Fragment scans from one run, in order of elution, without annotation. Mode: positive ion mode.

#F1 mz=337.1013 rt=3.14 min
108.052 | 8% / 127.072 | 13% / 139.035 | 8% / 160.111 | 7% / 167.061 | 4% / 173.129 | 7% / 176.066 | 5% / 181.039 | 6% / 199.136 | 6% / 222.073 | 5% / 234.085 | 6% / 239.099 | 5% / 242.981 | 6% / 277.137 | 7% / 311.124 | 3% / 319.154 | 6% / 320.184 | 5% / 331.204 | 10% / 332.229 | 7% / 335.091 | 4% / 335.169 | 6% / 337.098 | 100%

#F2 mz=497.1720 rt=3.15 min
137.061 | 48% / 151.074 | 48% / 163.071 | 79% / 167.058 | 52% / 181.046 | 78% / 187.106 | 65% / 201.039 | 50% / 207.063 | 72% / 209.105 | 59% / 299.175 | 68% / 307.133 | 38% / 311.212 | 61% / 315.215 | 47% / 317.157 | 51% / 325.091 | 45% / 329.100 | 45% / 343.106 | 100% / 434.184 | 42% / 459.150 | 43% / 494.240 | 53% / 495.144 | 45% / 495.235 | 68%

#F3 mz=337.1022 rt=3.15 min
109.075 | 36% / 120.047 | 34% / 135.073 | 41% / 145.078 | 48% / 177.083 | 53% / 181.044 | 37% / 192.086 | 38% / 203.180 | 30% / 207.116 | 35% / 212.997 | 62% / 219.062 | 28% / 245.024 | 33% / 263.128 | 41% / 263.175 | 38% / 279.162 | 28% / 287.095 | 54% / 303.160 | 52% / 318.130 | 28% / 321.318 | 31% / 335.098 | 35% / 335.167 | 100% / 335.205 | 46%

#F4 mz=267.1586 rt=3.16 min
97.107 | 70% / 99.046 | 41% / 99.088 | 100% / 125.033 | 35% / 125.093 | 65% / 167.091 | 61% / 172.047 | 68% / 173.114 | 42% / 176.100 | 35% / 180.081 | 36% / 185.141 | 52% / 191.105 | 28% / 191.143 | 80% / 203.157 | 58% / 209.112 | 29% / 231.112 | 50% / 243.131 | 41% / 249.075 | 57% / 249.135 | 95% / 250.146 | 52% / 251.042 | 45% / 265.141 | 96%

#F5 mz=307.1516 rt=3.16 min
120.075 | 9% / 121.044 | 8% / 139.097 | 9% / 171.018 | 7% / 190.083 | 6% / 196.059 | 10% / 223.131 | 5% / 225.072 | 4% / 239.112 | 12% / 245.150 | 5% / 247.156 | 6% / 265.131 | 7% / 269.165 | 8% / 273.114 | 5% / 277.019 | 5% / 284.994 | 8% / 289.162 | 7% / 291.144 | 55% / 292.162 | 5% / 305.147 | 15% / 305.211 | 9% / 307.156 | 100%

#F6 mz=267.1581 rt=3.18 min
106.049 | 54% / 113.132 | 43% / 121.107 | 49% / 124.090 | 29% / 140.073 | 45% / 143.092 | 50% / 167.096 | 39% / 202.054 | 80% / 207.098 | 32% / 209.114 | 39% / 223.120 | 73% / 225.140 | 33% / 232.142 | 45% / 244.037 | 36% / 244.902 | 38% / 248.105 | 41% / 249.114 | 35% / 249.147 | 100% / 250.147 | 39% / 251.172 | 47% / 251.246 | 65% / 261.131 | 41%

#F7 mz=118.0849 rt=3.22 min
118.082 | 100% / 118.118 | 45%

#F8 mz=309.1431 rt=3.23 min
119.053 | 39% / 121.112 | 29% / 127.112 | 26% / 151.048 | 25% / 163.105 | 27% / 165.043 | 19% / 181.110 | 27% / 183.095 | 32% / 187.112 | 22% / 205.105 | 26% / 206.158 | 27% / 214.056 | 22% / 224.139 | 23% / 226.183 | 25% / 249.182 | 32% / 252.108 | 29% / 265.150 | 21% / 283.073 | 19% / 291.127 | 100% / 304.144 | 32% / 307.114 | 20% / 307.144 | 25%

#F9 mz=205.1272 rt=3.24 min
113.966 | 8% / 129.093 | 11% / 193.008 | 9% / 205.130 | 100%

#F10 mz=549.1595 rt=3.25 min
115.954 | 2% / 123.036 | 2% / 133.964 | 2% / 177.095 | 2% / 181.050 | 3% / 182.043 | 3% / 185.080 | 2% / 192.038 | 2% / 206.980 | 2% / 233.082 | 3% / 337.111 | 23% / 338.114 | 4% / 340.143 | 2% / 340.938 | 2% / 406.232 | 2% / 419.148 | 2% / 473.192 | 2% / 488.273 | 2% / 533.301 | 2% / 545.956 | 2% / 547.164 | 3% / 549.167 | 100%

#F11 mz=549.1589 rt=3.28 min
163.067 | 5% / 181.048 | 7% / 211.094 | 5% / 212.123 | 5% / 227.143 | 6% / 229.931 | 6% / 233.082 | 5% / 234.089 | 10% / 243.085 | 5% / 285.071 | 6% / 337.061 | 6% / 337.111 | 36% / 337.159 | 10% / 338.103 | 11% / 338.131 | 9% / 339.110 | 9% / 339.127 | 8% / 340.189 | 6% / 437.150 | 6% / 441.307 | 6% / 505.145 | 5% / 549.164 | 100%

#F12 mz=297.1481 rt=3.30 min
107.057 | 13% / 131.048 | 23% / 131.079 | 16% / 135.050 | 12% / 151.022 | 13% / 153.035 | 12% / 169.109 | 13% / 177.086 | 26% / 195.165 | 12% / 197.097 | 14% / 199.071 | 32% / 211.076 | 24% / 223.076 | 25% / 225.088 | 15% / 237.082 | 28% / 237.108 | 35% / 252.028 | 11% / 258.241 | 12% / 279.136 | 100% / 279.209 | 12% / 280.138 | 20% / 295.159 | 13%

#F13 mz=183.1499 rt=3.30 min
97.969 | 14% / 100.074 | 12% / 113.961 | 15% / 124.066 | 20% / 137.094 | 13% / 141.967 | 11% / 156.116 | 14% / 156.138 | 100% / 159.959 | 50% / 165.103 | 20% / 167.059 | 13% / 167.114 | 36% / 177.980 | 16%

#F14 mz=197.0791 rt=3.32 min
91.050 | 11% / 138.055 | 12% / 150.064 | 21% / 150.139 | 19% / 181.132 | 6% / 181.151 | 7% / 197.078 | 100%

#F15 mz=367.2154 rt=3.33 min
161.066 | 14% / 169.092 | 16% / 173.134 | 11% / 195.116 | 16% / 196.100 | 11% / 204.135 | 14% / 216.094 | 12% / 217.188 | 10% / 241.154 | 11% / 248.038 | 18% / 251.128 | 69% / 262.123 | 10% / 283.177 | 16% / 291.148 | 10% / 293.136 | 11% / 308.138 | 12% / 309.180 | 49% / 319.171 | 12% / 331.169 | 10% / 342.174 | 13% / 365.132 | 48% / 365.187 | 100%

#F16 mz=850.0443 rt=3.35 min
93.075 | 5% / 226.123 | 4% / 231.101 | 5% / 236.925 | 4% / 245.939 | 5% / 254.972 | 4% / 317.935 | 4% / 319.923 | 4% / 339.941 | 4% / 359.936 | 4% / 360.931 | 5% / 406.184 | 4% / 543.948 | 8% / 563.955 | 5% / 624.948 | 4% / 646.967 | 4% / 655.957 | 4% / 675.971 | 10% / 677.013 | 4% / 807.985 | 100% / 808.984 | 18% / 850.041 | 23%

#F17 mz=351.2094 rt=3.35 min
107.087 | 2% / 109.065 | 3% / 123.080 | 3% / 123.093 | 4% / 129.051 | 3% / 207.118 | 3% / 213.159 | 3% / 247.133 | 2% / 290.973 | 2% / 291.139 | 2% / 293.129 | 5% / 293.191 | 3% / 304.114 | 2% / 328.203 | 2% / 329.176 | 3% / 333.207 | 6% / 334.203 | 2% / 345.234 | 3% / 349.166 | 4% / 349.192 | 4% / 349.265 | 3% / 351.210 | 100%

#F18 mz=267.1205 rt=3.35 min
95.084 | 99% / 111.089 | 86% / 141.088 | 87% / 205.116 | 65% / 231.138 | 73% / 231.178 | 56% / 249.146 | 100% / 249.729 | 28% / 265.127 | 45%

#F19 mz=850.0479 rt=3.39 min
151.113 | 4% / 167.105 | 4% / 175.987 | 5% / 206.997 | 4% / 227.092 | 4% / 232.923 | 4% / 245.940 | 6% / 250.915 | 4% / 252.159 | 4% / 299.930 | 6% / 307.149 | 4% / 313.100 | 5% / 339.941 | 7% / 408.202 | 4% / 451.966 | 5% / 471.976 | 4% / 609.231 | 4% / 655.979 | 3% / 676.001 | 4% / 694.023 | 4% / 808.014 | 100% / 809.025 | 15%

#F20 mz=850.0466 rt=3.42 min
132.104 | 7% / 175.995 | 8% / 229.100 | 7% / 233.126 | 9% / 249.895 | 7% / 256.103 | 7% / 268.005 | 8% / 291.095 | 8% / 319.925 | 7% / 355.121 | 8% / 388.991 | 8% / 394.926 | 8% / 421.154 | 8% / 431.943 | 16% / 564.004 | 11% / 643.261 | 9% / 675.981 | 14% / 695.988 | 14% / 807.921 | 10% / 807.999 | 100% / 808.997 | 30% / 850.048 | 32%

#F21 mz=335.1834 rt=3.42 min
150.065 | 73% / 202.159 | 66% / 222.065 | 93% / 224.109 | 54% / 226.134 | 95% / 238.140 | 72% / 269.013 | 35% / 289.163 | 16% / 299.126 | 53% / 299.208 | 85% / 317.185 | 100% / 317.253 | 43% / 319.185 | 49% / 331.219 | 61% / 333.174 | 95% / 333.227 | 41%

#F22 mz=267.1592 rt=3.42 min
99.038 | 76% / 107.074 | 49% / 127.066 | 82% / 141.067 | 100% / 169.119 | 35% / 183.091 | 99% / 215.140 | 46% / 249.117 | 55% / 249.153 | 66% / 262.074 | 57% / 263.054 | 72% / 264.137 | 50% / 265.136 | 77%

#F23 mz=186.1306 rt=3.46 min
107.081 | 7% / 109.102 | 13% / 145.105 | 19% / 148.083 | 18% / 162.862 | 11% / 163.115 | 100% / 163.967 | 16% / 167.107 | 28% / 169.085 | 5% / 170.060 | 11% / 181.116 | 27% / 186.132 | 19%

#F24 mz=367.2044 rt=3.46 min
111.047 | 14% / 141.094 | 17% / 165.089 | 16% / 211.096 | 19% / 213.010 | 14% / 218.125 | 18% / 233.108 | 17% / 249.065 | 11% / 251.126 | 23% / 251.247 | 17% / 253.173 | 12% / 264.084 | 11% / 265.138 | 19% / 286.975 | 15% / 317.195 | 14% / 331.165 | 12% / 331.207 | 13% / 341.206 | 11% / 349.198 | 17% / 365.123 | 84% / 365.191 | 67% / 367.208 | 100%

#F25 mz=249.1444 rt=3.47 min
168.049 | 100% / 231.123 | 63% / 232.130 | 60% / 233.156 | 53% / 245.944 | 59%

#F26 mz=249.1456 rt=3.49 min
165.050 | 7% / 165.164 | 8% / 174.134 | 9% / 203.087 | 12% / 209.127 | 12% / 211.040 | 9% / 225.952 | 5% / 229.145 | 6% / 249.148 | 100%

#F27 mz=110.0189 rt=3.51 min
98.514 | 100% / 98.569 | 5% / 107.088 | 28%

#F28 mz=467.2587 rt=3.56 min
96.054 | 27% / 173.120 | 19% / 207.129 | 27% / 223.090 | 20% / 231.111 | 18% / 239.067 | 21% / 252.161 | 22% / 265.103 | 23% / 265.135 | 19% / 299.090 | 31% / 309.165 | 33% / 351.163 | 19% / 361.403 | 21% / 367.203 | 24% / 374.190 | 20% / 389.195 | 19% / 391.194 | 22% / 431.225 | 19% / 451.229 | 20% / 465.199 | 24% / 465.242 | 100% / 465.287 | 20%

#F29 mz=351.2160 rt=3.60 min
97.064 | 14% / 109.066 | 13% / 119.019 | 12% / 123.085 | 9% / 127.077 | 12% / 139.025 | 11% / 158.117 | 17% / 177.125 | 12% / 189.121 | 8% / 192.095 | 22% / 223.091 | 10% / 235.082 | 11% / 256.905 | 11% / 257.250 | 12% / 288.036 | 12% / 309.066 | 12% / 313.117 | 8% / 315.196 | 9% / 332.170 | 16% / 347.181 | 8% / 349.153 | 44% / 349.199 | 100%

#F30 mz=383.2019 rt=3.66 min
95.054 | 25% / 106.045 | 23% / 123.041 | 23% / 167.052 | 26% / 189.153 | 23% / 193.001 | 40% / 197.064 | 13% / 205.042 | 30% / 223.082 | 23% / 238.117 | 44% / 257.157 | 21% / 259.085 | 22% / 265.150 | 34% / 293.086 | 27% / 295.071 | 20% / 347.189 | 21% / 363.183 | 35% / 368.244 | 20% / 374.133 | 39% / 381.104 | 33% / 381.195 | 41% / 383.198 | 100%

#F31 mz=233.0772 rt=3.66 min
81.069 | 16% / 173.130 | 12% / 191.974 | 11% / 205.099 | 4% / 209.001 | 13% / 217.105 | 10% / 218.991 | 9% / 233.074 | 100%

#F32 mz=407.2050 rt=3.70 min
107.082 | 33% / 155.058 | 40% / 163.016 | 33% / 163.036 | 29% / 175.076 | 34% / 183.096 | 33% / 194.087 | 32% / 205.074 | 42% / 212.106 | 33% / 225.095 | 30% / 251.118 | 100% / 252.136 | 32% / 269.144 | 34% / 293.139 | 68% / 293.209 | 33% / 296.119 | 36% / 349.169 | 29% / 354.212 | 32% / 369.175 | 41% / 389.179 | 29% / 405.180 | 75% / 405.241 | 37%

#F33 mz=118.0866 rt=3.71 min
95.026 | 16% / 99.048 | 16% / 101.058 | 3% / 118.089 | 100%

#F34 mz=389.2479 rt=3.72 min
84.076 | 16% / 145.096 | 12% / 149.087 | 13% / 165.087 | 11% / 167.065 | 11% / 181.042 | 10% / 196.097 | 10% / 207.065 | 11% / 217.084 | 12% / 228.129 | 15% / 230.969 | 13% / 263.123 | 10% / 269.170 | 14% / 291.995 | 11% / 321.111 | 13% / 331.180 | 11% / 341.142 | 12% / 353.220 | 14% / 367.210 | 13% / 387.161 | 11% / 387.250 | 24% / 389.249 | 100%

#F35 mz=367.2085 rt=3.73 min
99.041 | 18% / 109.061 | 25% / 117.092 | 94% / 163.054 | 19% / 175.130 | 25% / 177.091 | 27% / 208.105 | 26% / 212.140 | 19% / 223.157 | 22% / 229.976 | 21% / 234.159 | 22% / 239.027 | 19% / 240.109 | 26% / 257.076 | 19% / 261.155 | 39% / 283.124 | 27% / 293.206 | 18% / 309.146 | 17% / 340.193 | 18% / 365.137 | 100% / 365.186 | 98% / 365.217 | 92%

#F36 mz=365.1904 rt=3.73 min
109.103 | 30% / 115.066 | 34% / 165.091 | 25% / 179.162 | 28% / 191.078 | 28% / 209.102 | 52% / 209.126 | 38% / 219.062 | 30% / 225.081 | 42% / 231.112 | 29% / 236.098 | 43% / 244.086 | 40% / 249.153 | 80% / 267.167 | 32% / 284.137 | 33% / 300.128 | 29% / 305.140 | 28% / 325.141 | 24% / 348.259 | 34% / 349.167 | 28% / 363.176 | 100% / 363.214 | 65%

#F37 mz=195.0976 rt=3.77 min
109.954 | 95% / 125.045 | 88% / 125.955 | 35% / 127.060 | 95% / 177.141 | 100%

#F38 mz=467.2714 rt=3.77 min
93.070 | 13% / 121.040 | 31% / 127.110 | 13% / 133.081 | 12% / 178.051 | 15% / 184.057 | 15% / 198.074 | 14% / 208.070 | 11% / 215.131 | 13% / 224.089 | 12% / 239.098 | 11% / 257.138 | 14% / 267.135 | 11% / 273.181 | 11% / 295.125 | 11% / 310.162 | 13% / 335.184 | 14% / 365.211 | 13% / 391.178 | 12% / 405.218 | 11% / 465.260 | 50% / 467.270 | 100%

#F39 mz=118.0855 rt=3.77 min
118.087 | 100% / 118.121 | 27%

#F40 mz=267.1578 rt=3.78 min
119.083 | 18% / 124.014 | 100% / 127.076 | 79% / 215.017 | 71% / 215.085 | 88% / 225.058 | 45% / 231.144 | 75% / 249.146 | 73% / 265.133 | 16%

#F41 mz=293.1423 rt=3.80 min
93.062 | 36% / 135.129 | 34% / 161.140 | 30% / 163.121 | 36% / 165.087 | 37% / 165.125 | 44% / 193.147 | 30% / 205.982 | 30% / 209.152 | 44% / 225.099 | 30% / 234.085 | 26% / 245.966 | 29% / 257.110 | 26% / 273.154 | 32% / 275.123 | 47% / 275.167 | 43% / 275.201 | 34% / 286.871 | 27% / 287.175 | 29% / 289.048 | 42% / 291.250 | 36% / 293.138 | 100%

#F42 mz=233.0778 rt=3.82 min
99.976 | 21% / 123.112 | 21% / 171.076 | 19% / 233.074 | 100%

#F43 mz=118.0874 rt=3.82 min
118.048 | 15% / 118.082 | 100% / 118.121 | 14%

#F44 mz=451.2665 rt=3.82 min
132.092 | 10% / 175.007 | 12% / 193.123 | 16% / 223.106 | 10% / 226.105 | 10% / 241.106 | 15% / 265.128 | 8% / 275.091 | 9% / 295.112 | 8% / 299.090 | 13% / 327.116 | 11% / 343.009 | 8% / 379.252 | 9% / 393.092 | 7% / 393.223 | 25% / 417.312 | 9% / 433.270 | 26% / 433.342 | 8% / 449.145 | 7% / 449.190 | 14% / 449.257 | 33% / 451.260 | 100%

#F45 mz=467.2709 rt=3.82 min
165.052 | 9% / 167.073 | 10% / 209.112 | 12% / 214.170 | 10% / 223.086 | 10% / 251.132 | 19% / 281.130 | 9% / 285.088 | 9% / 315.002 | 11% / 322.163 | 9% / 337.179 | 11% / 389.292 | 10% / 408.244 | 8% / 409.210 | 9% / 417.271 | 8% / 419.242 | 8% / 423.148 | 8% / 429.271 | 12% / 431.241 | 13% / 439.188 | 9% / 465.265 | 23% / 467.273 | 100%

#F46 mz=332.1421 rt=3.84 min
105.032 | 16% / 115.082 | 22% / 149.057 | 100% / 151.068 | 15% / 170.040 | 16% / 175.142 | 13% / 183.073 | 14% / 195.082 | 21% / 209.059 | 14% / 209.115 | 20% / 211.115 | 20% / 222.109 | 15% / 237.091 | 14% / 239.231 | 17% / 279.132 | 19% / 280.033 | 24% / 295.185 | 42% / 307.208 | 17% / 308.207 | 18% / 314.278 | 18% / 315.230 | 15% / 328.930 | 15%

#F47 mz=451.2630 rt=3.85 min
107.041 | 8% / 144.106 | 13% / 165.987 | 10% / 185.081 | 11% / 187.080 | 10% / 207.093 | 9% / 234.118 | 9% / 245.138 | 7% / 251.124 | 14% / 267.073 | 8% / 303.170 | 7% / 340.217 | 8% / 375.233 | 7% / 409.166 | 7% / 413.211 | 9% / 431.229 | 11% / 432.235 | 7% / 434.243 | 8% / 435.269 | 8% / 449.212 | 29% / 449.253 | 21% / 451.266 | 100%

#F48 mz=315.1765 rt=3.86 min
149.058 | 12% / 150.058 | 3% / 192.074 | 4% / 199.140 | 4% / 205.150 | 3% / 237.091 | 3% / 251.104 | 3% / 251.123 | 3% / 256.166 | 4% / 257.139 | 3% / 265.035 | 2% / 273.128 | 4% / 280.252 | 3% / 281.172 | 5% / 295.196 | 7% / 296.133 | 4% / 296.202 | 3% / 299.190 | 3% / 308.087 | 3% / 309.081 | 3% / 313.202 | 3% / 315.174 | 100%

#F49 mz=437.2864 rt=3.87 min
121.095 | 6% / 145.052 | 10% / 151.037 | 6% / 177.087 | 9% / 191.101 | 6% / 193.083 | 7% / 204.036 | 7% / 213.099 | 6% / 215.085 | 8% / 233.074 | 9% / 237.121 | 6% / 255.093 | 6% / 267.155 | 6% / 291.151 | 6% / 317.209 | 6% / 323.146 | 7% / 361.189 | 8% / 403.222 | 8% / 421.241 | 7% / 435.227 | 23% / 435.258 | 31% / 437.285 | 100%

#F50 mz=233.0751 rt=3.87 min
166.169 | 10% / 181.121 | 11% / 197.150 | 16% / 215.069 | 19% / 233.078 | 100%

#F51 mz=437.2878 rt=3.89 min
89.058 | 7% / 123.044 | 8% / 131.053 | 7% / 133.078 | 13% / 134.032 | 7% / 175.111 | 9% / 177.115 | 7% / 191.098 | 15% / 192.098 | 6% / 223.080 | 7% / 251.154 | 10% / 277.126 | 9% / 291.158 | 11% / 324.205 | 6% / 394.127 | 10% / 397.244 | 7% / 419.256 | 13% / 421.258 | 7% / 435.114 | 8% / 435.237 | 30% / 435.261 | 27% / 437.286 | 100%

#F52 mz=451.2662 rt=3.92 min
120.014 | 31% / 137.060 | 36% / 157.082 | 21% / 181.085 | 22% / 197.048 | 20% / 233.089 | 20% / 241.126 | 21% / 249.105 | 20% / 269.099 | 28% / 306.202 | 22% / 332.110 | 28% / 332.866 | 32% / 337.194 | 21% / 355.223 | 25% / 380.205 | 20% / 384.469 | 27% / 414.219 | 24% / 415.214 | 30% / 433.243 | 22% / 449.200 | 31% / 449.243 | 100% / 449.284 | 20%

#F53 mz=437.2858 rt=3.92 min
123.057 | 15% / 133.089 | 15% / 165.089 | 13% / 166.066 | 15% / 187.970 | 12% / 202.955 | 13% / 218.096 | 13% / 218.977 | 12% / 231.070 | 13% / 271.083 | 13% / 279.191 | 12% / 284.090 | 14% / 310.135 | 13% / 333.193 | 14% / 335.118 | 16% / 340.122 | 13% / 361.158 | 13% / 418.300 | 13% / 419.176 | 12% / 419.233 | 15% / 435.232 | 100% / 435.262 | 81%

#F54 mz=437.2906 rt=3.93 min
107.082 | 20% / 130.078 | 26% / 135.075 | 26% / 139.026 | 18% / 163.101 | 22% / 165.089 | 22% / 177.091 | 28% / 209.060 | 18% / 251.157 | 27% / 253.144 | 21% / 260.131 | 20% / 265.143 | 24% / 296.193 | 30% / 310.104 | 18% / 319.146 | 21% / 341.070 | 19% / 378.250 | 24% / 383.242 | 20% / 386.137 | 19% / 397.182 | 24% / 419.262 | 27% / 435.255 | 100%

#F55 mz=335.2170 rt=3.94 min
166.082 | 53% / 167.078 | 85% / 209.148 | 81% / 260.164 | 96% / 270.155 | 72% / 271.147 | 53% / 318.209 | 48% / 333.161 | 100%

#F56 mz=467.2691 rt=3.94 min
89.060 | 15% / 133.084 | 14% / 139.054 | 15% / 146.089 | 13% / 161.061 | 17% / 166.091 | 15% / 177.110 | 14% / 180.076 | 14% / 195.118 | 13% / 206.053 | 12% / 213.128 | 10% / 223.135 | 13% / 225.109 | 10% / 231.121 | 13% / 276.126 | 12% / 299.092 | 11% / 353.132 | 12% / 367.206 | 10% / 429.216 | 11% / 465.234 | 48% / 465.287 | 18% / 467.269 | 100%

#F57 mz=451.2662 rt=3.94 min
93.064 | 13% / 109.101 | 10% / 121.051 | 11% / 177.116 | 11% / 179.098 | 14% / 231.136 | 12% / 235.082 | 11% / 249.145 | 11% / 251.130 | 10% / 265.148 | 19% / 279.096 | 14% / 292.057 | 11% / 305.165 | 10% / 333.176 | 13% / 347.044 | 11% / 354.007 | 12% / 391.216 | 12% / 393.227 | 19% / 406.317 | 10% / 434.228 | 11% / 449.233 | 56% / 451.266 | 100%

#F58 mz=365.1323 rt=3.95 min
91.051 | 17% / 99.042 | 20% / 111.074 | 13% / 151.113 | 16% / 155.104 | 15% / 167.067 | 14% / 167.096 | 12% / 171.109 | 16% / 175.042 | 25% / 223.096 | 30% / 249.140 | 15% / 251.169 | 15% / 277.091 | 17% / 305.128 | 17% / 313.118 | 15% / 325.170 | 16% / 349.031 | 17% / 349.243 | 15% / 363.176 | 62% / 363.212 | 14% / 363.256 | 14% / 365.134 | 100%

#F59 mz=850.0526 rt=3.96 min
159.083 | 12% / 207.071 | 13% / 218.096 | 8% / 223.132 | 11% / 236.958 | 7% / 245.940 | 8% / 248.903 | 8% / 289.182 | 8% / 319.934 | 11% / 336.918 | 9% / 351.196 | 8% / 451.958 | 8% / 460.131 | 7% / 505.326 | 10% / 563.963 | 9% / 583.984 | 9% / 593.207 | 8% / 643.215 | 8% / 655.971 | 15% / 675.977 | 21% / 807.986 | 100% / 809.004 | 19%

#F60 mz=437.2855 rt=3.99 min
127.076 | 5% / 129.052 | 7% / 137.099 | 9% / 165.087 | 6% / 173.136 | 8% / 210.090 | 8% / 211.097 | 7% / 228.133 | 9% / 231.145 | 7% / 238.122 | 8% / 249.084 | 7% / 253.010 | 8% / 271.132 | 6% / 275.209 | 7% / 349.242 | 6% / 363.175 | 6% / 380.272 | 5% / 399.129 | 5% / 402.281 | 5% / 435.232 | 27% / 435.270 | 21% / 437.288 | 100%

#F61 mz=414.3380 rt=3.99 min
95.086 | 5% / 131.047 | 5% / 147.079 | 5% / 181.054 | 3% / 183.102 | 6% / 191.065 | 9% / 231.072 | 4% / 239.162 | 5% / 241.155 | 8% / 273.073 | 4% / 311.054 | 4% / 317.191 | 7% / 327.214 | 6% / 329.118 | 4% / 348.231 | 6% / 377.191 | 5% / 377.251 | 4% / 379.279 | 5% / 381.143 | 5% / 394.219 | 5% / 396.300 | 4% / 414.340 | 100%

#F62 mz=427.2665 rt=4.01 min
79.056 | 13% / 99.043 | 9% / 101.056 | 10% / 103.041 | 11% / 105.069 | 10% / 153.087 | 12% / 172.134 | 23% / 174.133 | 12% / 179.093 | 10% / 219.148 | 12% / 239.122 | 9% / 304.117 | 12% / 375.102 | 11% / 379.205 | 13% / 386.951 | 13% / 399.099 | 9% / 411.205 | 9% / 420.184 | 9% / 425.181 | 11% / 425.212 | 12% / 425.246 | 20% / 427.261 | 100%

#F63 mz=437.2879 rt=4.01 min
109.058 | 10% / 111.070 | 10% / 129.050 | 11% / 135.074 | 11% / 165.083 | 11% / 176.063 | 12% / 206.044 | 10% / 207.057 | 19% / 209.084 | 9% / 221.129 | 13% / 235.114 | 12% / 245.037 | 12% / 251.162 | 10% / 263.091 | 10% / 280.876 | 10% / 295.178 | 10% / 375.203 | 10% / 401.264 | 10% / 419.286 | 23% / 434.299 | 10% / 435.268 | 100% / 437.283 | 84%

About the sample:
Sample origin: Homo sapiens
Instrument: maXis
Preparation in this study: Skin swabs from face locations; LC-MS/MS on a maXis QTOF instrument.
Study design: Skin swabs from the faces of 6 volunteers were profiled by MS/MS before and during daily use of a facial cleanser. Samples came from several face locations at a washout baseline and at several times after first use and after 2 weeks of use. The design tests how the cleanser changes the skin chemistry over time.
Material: facial skin swab
Treatment: no cleanser (washout, water only)
Time: end of washout, week 4
Data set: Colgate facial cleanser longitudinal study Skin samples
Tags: Facial cleanser, skin, temporal
